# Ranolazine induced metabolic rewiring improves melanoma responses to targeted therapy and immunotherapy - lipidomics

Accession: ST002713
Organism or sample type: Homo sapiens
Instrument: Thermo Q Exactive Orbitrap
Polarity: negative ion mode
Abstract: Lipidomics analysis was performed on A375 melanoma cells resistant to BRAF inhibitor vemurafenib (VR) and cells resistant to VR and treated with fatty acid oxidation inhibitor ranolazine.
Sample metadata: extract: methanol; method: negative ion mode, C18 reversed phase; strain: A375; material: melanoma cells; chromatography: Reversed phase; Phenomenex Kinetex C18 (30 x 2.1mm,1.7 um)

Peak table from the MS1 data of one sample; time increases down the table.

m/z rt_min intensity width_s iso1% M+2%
548.6413 0.22 7.2e5 5 - -
238.8627 0.22 6.3e5 5 - -
494.7243 0.22 5.7e5 5 - -
492.7267 0.22 4.8e5 7 - -
368.7575 0.22 4.2e5 5 - -
314.8932 0.24 7.6e6 6 - -
316.8900 0.24 7.4e6 6 - -
292.8456 0.24 6.9e6 5 - -
290.8487 0.24 5.7e6 5 - -
256.9343 0.24 5.5e6 7 - -
396.8960 0.24 3.7e6 7 - -
294.8425 0.24 3.3e6 5 - -
398.8931 0.24 3.3e6 6 - -
316.8721 0.24 3.3e6 6 - -
258.9313 0.24 3.2e6 8 - -
478.8993 0.24 3.1e6 7 - -
232.8895 0.24 3.0e6 6 - -
234.8866 0.24 2.8e6 6 - -
538.8552 0.24 2.7e6 6 - -
514.8105 0.24 2.3e6 4 - -
318.8870 0.24 2.3e6 7 - -
374.8487 0.24 2.2e6 5 - -
400.8722 0.24 2.1e6 7 - -
536.8581 0.24 2.0e6 6 - -
374.8308 0.24 2.0e6 6 - -
456.8519 0.24 2.0e6 7 - -
376.8277 0.24 2.0e6 6 - -
318.8691 0.24 2.0e6 7 - -
596.8144 0.24 1.9e6 5 - -
654.7726 0.24 1.7e6 5 - -
372.8516 0.24 1.6e6 4 - -
456.8341 0.24 1.6e6 6 - -
454.8549 0.24 1.6e6 5 - -
630.7279 0.24 1.5e6 4 - -
174.9302 0.24 1.5e6 5 - -
516.8077 0.24 1.4e6 4 - -
512.8132 0.24 1.4e6 4 - -
594.8168 0.24 1.4e6 5 - -
572.7694 0.24 1.3e6 5 - -
632.7252 0.24 1.3e6 4 - -
